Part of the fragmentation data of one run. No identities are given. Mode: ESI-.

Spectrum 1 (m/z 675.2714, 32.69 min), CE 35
589.3404[100]  580.9305[55]  657.4031[55]  578.5388[47]  628.9283[34]  587.3458[23]  640.3417[22]  631.4249[20]  367.2336[16]  574.5966[16]  354.0644[15]  646.9596[14]  509.4092[13]  522.2040[12]  402.2862[10]  526.5894[7]

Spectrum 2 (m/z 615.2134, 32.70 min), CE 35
531.0734[100]  264.9948[66]  307.2874[57]  599.0128[55]  355.4220[52]  572.2404[47]  308.0388[40]  454.0642[37]  263.0239[36]  255.1827[31]  544.3303[31]  582.0999[31]  495.4836[26]  587.4273[25]  557.5019[25]  308.9213[21]  483.3809[19]  269.9498[19]  580.3013[19]  187.2156[17]  264.0516[17]  351.0855[14]

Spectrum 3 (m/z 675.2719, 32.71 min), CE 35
641.3740[100]  554.8490[74]  367.2841[66]  512.5690[53]  656.6909[42]  644.8361[38]  657.4961[34]  636.8637[34]  549.0981[33]  578.5308[29]  596.3685[21]  593.9207[18]  615.4957[17]  631.1227[14]

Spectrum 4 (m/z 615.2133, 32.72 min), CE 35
599.4290[100]  263.8033[48]  262.9022[46]  455.3637[46]  598.6296[45]  531.2409[36]  479.2156[30]  572.6406[27]  353.3802[23]  264.9977[21]  308.3022[20]  306.8385[19]  262.1407[17]  309.2759[15]  570.0853[15]  431.2971[13]  550.1526[12]  463.8585[11]  570.8293[11]  483.2508[10]  469.2085[10]  519.0945[10]

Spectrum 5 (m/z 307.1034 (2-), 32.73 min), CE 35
265.2134[100]  247.0565[39]  248.8465[20]  147.2063[20]  281.0299[19]  291.2289[13]  177.1217[13]  273.4441[12]  157.1365[9]  217.0336[8]  263.4399[8]  294.1629[8]  237.0667[7]  222.8539[6]

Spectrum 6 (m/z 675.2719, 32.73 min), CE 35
640.1378[100]  367.6887[91]  658.4026[51]  500.3401[50]  632.6171[41]  460.0323[38]  547.4925[37]  614.2197[31]  546.2717[28]  456.9185[28]  596.5936[27]  630.3526[24]  543.5035[22]  368.3596[17]  342.0145[16]  551.6901[16]  263.0020[10]  575.1876[8]

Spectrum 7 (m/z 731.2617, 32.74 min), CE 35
424.3925[100]  714.3475[96]  690.3489[94]  423.3364[79]  688.2797[64]  698.3216[49]  566.9799[45]  646.4658[39]  540.4503[36]  642.1556[31]  672.3921[28]  617.5588[27]  346.0827[27]  581.5950[26]  671.1343[22]  556.2736[22]  550.4051[20]  715.0145[16]  289.0728[14]  696.4579[11]  468.0641[9]  578.8808[7]

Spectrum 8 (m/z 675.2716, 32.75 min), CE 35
657.2769[100]  631.4142[32]  630.8035[16]  570.6140[12]  513.0413[11]  263.1435[11]  589.1312[10]  546.3278[9]  640.3401[8]

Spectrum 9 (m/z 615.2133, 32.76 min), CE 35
262.8787[100]  264.0332[89]  531.3869[79]  307.1796[73]  495.5189[73]  598.1783[60]  308.3276[52]  599.4272[41]  502.4556[32]  441.4371[30]  573.4119[24]  411.1551[20]  455.0682[19]  563.9337[18]  554.5220[17]  550.2082[16]  309.0561[16]  333.1926[16]  265.1933[16]  586.5648[15]  301.1678[13]  530.7275[13]

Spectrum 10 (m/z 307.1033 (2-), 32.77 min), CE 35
265.1060[100]  290.8926[28]  221.0755[19]  273.3656[18]  267.1310[17]  177.2327[16]  275.0476[14]  209.4183[13]  100.8089[8]  263.2687[6]  291.6042[6]  281.2480[5]  120.8649[5]  247.0663[5]

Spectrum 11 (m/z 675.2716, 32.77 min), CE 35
667.4318[100]  496.1403[65]  472.4001[60]  560.2911[44]  586.4949[44]  538.0683[43]  478.1831[43]  632.5849[39]  512.4378[35]  556.4135[31]  568.3480[30]  541.9788[29]  224.8146[24]  597.5244[19]  574.2253[19]  544.1608[15]  616.1921[15]  588.2130[14]  469.5676[14]  341.1323[14]  529.4677[13]  394.8732[11]

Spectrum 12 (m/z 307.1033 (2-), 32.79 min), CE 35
265.0931[100]  247.1991[53]  291.1354[41]  217.0899[24]  221.0138[20]  187.0800[18]  280.8110[13]  189.4773[12]  263.0530[8]  227.1141[5]

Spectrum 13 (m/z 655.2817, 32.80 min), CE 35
609.3795[100]  493.4473[95]  511.5821[87]  637.3196[65]  262.8085[54]  581.0578[46]  297.2560[43]  346.8961[41]  425.2799[40]  346.0135[34]  429.0645[27]

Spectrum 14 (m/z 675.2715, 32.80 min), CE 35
658.3087[100]  368.2524[43]  589.9985[36]  288.1953[27]  559.2532[26]  306.2715[26]  586.5613[19]  511.1693[15]  262.2029[15]  657.0672[12]  295.8615[12]  504.1503[12]  285.8515[10]  455.3491[10]  284.3011[9]  632.2474[8]  351.2673[8]  560.4713[8]  423.4798[7]  336.2512[7]  561.5681[6]  604.7513[6]

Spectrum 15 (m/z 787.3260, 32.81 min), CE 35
479.2433[100]  439.2200[20]  440.2368[9]  438.2319[7]  346.1532[5]  768.3110[5]  306.7372[4]

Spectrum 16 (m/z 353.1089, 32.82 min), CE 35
221.1927[100]  265.1561[27]  310.1091[15]  291.1273[13]  190.9506[12]  337.0028[11]  161.1082[11]  280.9668[10]  306.0197[9]  335.3082[9]  317.3112[7]  315.1716[6]  293.3377[6]  264.2860[6]  334.2141[5]  153.0576[5]  309.1481[5]  321.8515[4]  158.9454[4]

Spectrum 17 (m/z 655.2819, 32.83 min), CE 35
637.4830[100]  569.5598[81]  432.9958[68]  319.1492[66]  313.9547[51]  511.4733[46]  613.5781[37]  331.1956[17]

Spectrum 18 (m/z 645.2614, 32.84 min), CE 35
627.4028[100]  469.3779[81]  585.3486[10]  451.3420[9]  307.1834[8]  565.4575[6]  583.3616[4]

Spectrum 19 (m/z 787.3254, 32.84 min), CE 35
479.2745[100]  439.3027[12]  440.1726[11]  348.2542[6]  438.3204[6]  347.1436[6]  437.1729[5]

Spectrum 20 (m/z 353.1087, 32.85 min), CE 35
221.0923[100]  334.3062[20]  309.2187[12]  291.1407[11]  335.2733[9]  252.9704[7]  160.9534[7]  189.1957[6]  308.0629[5]  307.2403[5]

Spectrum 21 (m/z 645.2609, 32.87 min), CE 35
627.3552[100]  469.3477[63]  451.3218[12]  585.4026[11]  307.2339[9]  539.2809[4]

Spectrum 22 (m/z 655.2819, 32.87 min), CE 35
637.0973[100]  569.2413[54]  638.4405[46]  435.5209[42]  429.1417[24]  553.0012[20]  595.4929[18]  511.3497[16]  493.3303[15]  555.7087[15]  470.0930[14]

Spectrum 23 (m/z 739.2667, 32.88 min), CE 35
431.2721[100]  262.9266[5]

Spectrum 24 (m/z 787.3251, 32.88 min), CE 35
479.2456[100]  440.2213[19]  438.2479[11]  439.3038[11]  347.2360[7]  769.3701[4]  348.0670[4]

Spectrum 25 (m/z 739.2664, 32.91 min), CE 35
431.1922[100]  262.9873[4]

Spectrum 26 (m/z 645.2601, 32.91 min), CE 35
627.3552[100]  469.3801[94]  451.2322[11]  307.2468[10]  585.2422[8]  565.3904[6]  609.2286[5]

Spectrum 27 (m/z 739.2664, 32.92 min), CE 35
432.2560[100]  431.4349[65]  722.4523[24]  696.2997[7]  650.4399[6]  221.0896[6]  306.7722[6]  658.9625[5]  675.9706[5]  263.0804[5]

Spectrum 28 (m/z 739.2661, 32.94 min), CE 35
431.2592[100]  262.9703[4]

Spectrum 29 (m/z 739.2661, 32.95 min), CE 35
432.3144[100]  431.2429[56]  306.6711[4]  696.4213[4]

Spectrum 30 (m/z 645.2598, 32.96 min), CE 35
627.3292[100]  469.3505[97]  628.3447[73]  470.3303[50]  307.3002[19]  451.3545[13]  585.2199[7]  452.3470[7]  565.4356[6]  308.2661[5]  586.3519[5]  566.3240[4]

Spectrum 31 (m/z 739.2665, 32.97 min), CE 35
432.2094[100]  431.2457[98]  262.8841[6]  263.9545[5]

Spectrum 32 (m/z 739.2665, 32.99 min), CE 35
433.3105[100]  432.3051[51]  431.3232[47]  306.8902[12]  697.3803[11]  328.2304[10]  323.0634[10]  606.8621[9]  625.3515[8]  454.3622[8]  583.4426[7]  655.2534[7]  723.3608[6]  473.3359[6]  263.0807[6]  306.2657[5]

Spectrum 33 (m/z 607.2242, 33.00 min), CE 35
431.1154[100]  573.4644[35]  527.3121[32]  557.8699[30]  576.2667[28]  362.2981[26]  563.6323[17]  472.2221[17]  427.1529[15]  589.3719[13]  491.5654[12]  360.1927[11]  564.7781[10]  521.3608[5]

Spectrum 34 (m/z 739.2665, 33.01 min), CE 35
433.3154[100]  431.2642[57]  432.2608[57]  705.5007[15]  723.6288[9]  567.3463[8]  679.4103[8]  264.0280[8]  594.8042[6]  697.5164[5]  625.5140[5]  659.4654[5]  307.8069[5]

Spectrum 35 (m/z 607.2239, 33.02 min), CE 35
392.3227[100]  589.3769[83]  410.0939[78]  445.2697[76]  431.2438[72]  472.3348[69]  362.0331[41]  547.1811[34]  521.4954[34]  415.2585[33]  528.9863[30]  558.5468[28]  479.3658[25]  570.9711[24]  269.1343[21]  385.1261[19]  391.4462[9]  191.0427[8]

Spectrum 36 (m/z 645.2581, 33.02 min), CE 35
628.3509[100]  469.2935[82]  627.3219[75]  470.4155[64]  307.2105[11]  452.2410[8]  610.3591[7]  565.4308[6]  586.3665[6]  308.3511[5]  451.3417[5]  566.4803[4]  585.5627[4]

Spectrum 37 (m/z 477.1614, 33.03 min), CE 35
460.1663[100]  391.2278[92]  293.1866[79]  441.9078[72]  432.2966[60]  356.2279[52]  394.0829[45]  450.2721[43]  220.9348[34]  276.8851[31]  433.2388[30]  252.9648[29]  392.0813[27]  435.3690[26]  198.2301[22]  316.1458[21]  251.1093[21]  461.0238[20]  383.2816[19]  274.9627[19]  415.8021[19]  459.2594[18]

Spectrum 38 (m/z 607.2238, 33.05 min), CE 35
589.4892[100]  547.4500[34]  565.4917[31]  415.9919[27]  543.4650[25]  456.1242[24]  563.4178[22]  300.0696[19]  439.2974[13]  385.1284[10]  464.0426[6]  521.2325[5]

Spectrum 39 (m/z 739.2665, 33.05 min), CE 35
433.2303[100]  432.3333[52]  431.2712[38]  468.2526[16]  300.2719[14]  564.4159[14]  512.4637[14]  699.3552[13]  654.6743[13]  384.2078[12]  697.0404[12]  567.4930[12]  535.2424[11]  561.3770[9]  661.4921[8]  723.6805[8]  681.7357[7]  655.3052[5]  705.5716[4]

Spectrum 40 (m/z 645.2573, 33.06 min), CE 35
628.3271[100]  627.3494[74]  469.3114[73]  470.3463[70]  307.1848[15]  586.4012[10]  451.4611[9]  452.4564[8]  308.2248[6]  585.3640[5]

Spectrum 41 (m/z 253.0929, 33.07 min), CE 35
169.0798[100]  217.0845[83]  173.0897[63]  233.2543[62]  195.1266[57]  155.1720[52]  206.9644[52]  208.8535[41]  210.2426[39]  128.9022[35]  166.9939[34]  118.9181[24]

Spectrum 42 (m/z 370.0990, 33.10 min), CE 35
263.0006[100]  306.9062[59]  324.1750[49]  323.2561[30]  306.1929[20]  249.9930[7]  352.6930[6]  262.0258[5]  310.1032[5]

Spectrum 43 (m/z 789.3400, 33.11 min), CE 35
481.2797[100]

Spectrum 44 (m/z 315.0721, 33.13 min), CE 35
152.9586[100]

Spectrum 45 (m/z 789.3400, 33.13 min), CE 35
481.2062[100]  319.1408[5]

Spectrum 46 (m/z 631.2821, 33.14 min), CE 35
545.0654[100]  587.5380[29]  613.4889[28]  543.3814[16]  545.6843[13]  221.1018[11]  612.6833[10]  305.1512[8]  315.3517[5]  469.3464[5]  595.3967[4]

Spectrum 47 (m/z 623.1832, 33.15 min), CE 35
328.3324[100]  327.2353[79]  604.5478[53]  605.4282[39]  432.4230[35]  410.1229[26]  579.3491[20]  562.3525[17]  389.3863[17]  489.4249[16]  535.3318[15]  179.1489[13]  329.1372[12]  431.3579[11]  332.2996[9]  428.8715[8]  370.4177[8]  561.3926[8]  235.1980[8]  447.6991[7]  472.4523[7]  507.3450[7]

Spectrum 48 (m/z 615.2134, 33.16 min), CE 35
597.3544[100]  573.0482[91]  263.1252[79]  529.1354[77]  606.6628[56]  499.3957[51]  306.9451[44]  431.2864[38]  495.3720[36]  487.4790[33]  585.4139[32]  453.4564[30]  417.3642[30]  536.0766[29]  481.3156[14]  512.4097[11]  313.3051[11]  590.6618[10]  439.9090[9]  571.4803[7]

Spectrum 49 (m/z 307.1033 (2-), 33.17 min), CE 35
215.2093[100]  263.2029[91]  135.8363[66]  136.8916[49]  244.9657[47]  261.4224[40]  211.2861[40]  265.2982[35]  218.9163[29]  216.9915[27]  199.1448[26]  167.3541[24]  190.8946[24]  227.1008[23]  172.8619[21]  189.1572[20]  163.0810[18]  114.9855[16]  109.9977[15]  234.0077[13]  180.2082[13]  145.1911[9]

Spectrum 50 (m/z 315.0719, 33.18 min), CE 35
152.9449[100]

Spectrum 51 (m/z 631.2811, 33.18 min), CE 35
545.2579[100]  612.4282[31]  593.2408[18]  587.2450[16]  613.3162[8]  468.4854[8]  455.0126[8]  497.3352[8]  481.0416[5]  496.2448[5]  431.3322[4]  453.5196[4]

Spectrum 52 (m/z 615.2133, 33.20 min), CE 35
597.5511[100]  529.5308[73]  571.4913[57]  262.9718[44]  431.3956[40]  525.2688[21]  605.8344[18]  305.0247[18]  410.7934[17]  317.2154[14]  183.2120[14]  595.2114[13]  413.3883[12]  263.9839[12]  497.4662[11]  422.2392[11]  358.3157[11]  447.2024[10]  579.5297[9]  495.3676[9]  290.2849[8]  499.4086[7]

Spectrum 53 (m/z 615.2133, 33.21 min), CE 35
572.0101[100]  487.2767[70]  586.3695[68]  501.3402[60]  499.4584[59]  478.4453[58]  573.8964[54]  375.9748[52]  454.2602[50]  411.2470[45]  579.9345[42]  463.2510[41]  570.5090[39]  328.1431[39]  553.0414[35]  588.4420[34]  426.8447[33]  520.3538[32]  568.6033[32]  306.8978[30]  484.2990[28]  482.2419[26]

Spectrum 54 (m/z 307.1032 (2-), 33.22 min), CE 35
136.9915[100]  189.0607[96]  96.9769[74]  289.2445[68]  262.8749[55]  135.8676[48]  214.9468[37]  219.0961[37]  277.3166[36]  255.1529[36]  163.1513[34]  205.0366[34]  170.9790[24]  121.0868[24]  273.1266[22]  100.9868[18]  111.6742[18]  187.3023[17]  114.9780[14]  127.1757[13]  227.1407[9]  246.2002[8]

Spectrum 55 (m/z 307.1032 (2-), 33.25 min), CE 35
135.9905[100]  260.8592[34]  263.1817[33]  289.1328[29]  96.9580[22]  288.3951[19]  273.1420[17]  189.1487[14]  137.0409[13]  245.0584[9]  120.8215[8]  125.0182[8]  254.1833[7]  209.2413[7]  265.3242[6]  187.1869[6]  255.1118[6]  118.0801[6]  219.0849[6]  271.2308[5]  220.7057[5]  156.9779[5]

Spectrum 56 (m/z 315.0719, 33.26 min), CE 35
153.0244[100]  135.0074[4]

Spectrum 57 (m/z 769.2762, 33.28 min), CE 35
431.2493[100]  709.1988[8]  293.0090[8]  336.9146[4]

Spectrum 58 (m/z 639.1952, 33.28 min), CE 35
553.3550[100]  621.2815[43]  594.8892[43]  390.9845[35]  485.8203[29]  620.2038[29]  541.2885[22]  587.1696[15]  503.0889[15]  573.9645[14]  339.0538[13]  593.1990[13]  355.1547[12]  282.9459[11]  463.2571[11]  595.5546[10]  509.5204[10]  205.9747[9]  574.9529[9]  507.7969[9]  469.2693[9]  477.2469[8]

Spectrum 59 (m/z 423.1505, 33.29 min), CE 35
405.2575[100]  363.1905[57]  247.0265[31]  175.0025[31]  377.1453[25]  161.0427[24]  361.2558[19]  156.9545[18]  261.1552[17]  337.1709[11]  172.9562[10]  335.0391[8]  251.0925[7]  343.1901[6]  159.0701[6]  381.2216[5]  387.2326[5]  382.2962[4]

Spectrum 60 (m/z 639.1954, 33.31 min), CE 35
553.4094[100]  595.2532[63]  547.4349[62]  594.4766[50]  621.0489[49]  605.5222[41]  593.2924[37]  575.3214[29]  333.2071[28]  307.3090[25]  366.0289[24]  504.1860[22]  549.2946[20]  608.5630[18]  431.4636[17]  304.9502[17]  621.8481[17]  268.2963[17]  515.4947[17]  602.6846[16]  358.3533[16]  428.2701[16]

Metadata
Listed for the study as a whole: Petroselinum crispum, blank sample
Acquired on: LTQ-FT (Thermo Fisher Scientific)
Run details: cultivar: Paramount; treatment: cultivation shelf grown; tissue: shoot; organism: Petroselinum crispum
Project: LC-MS analysis of parsley
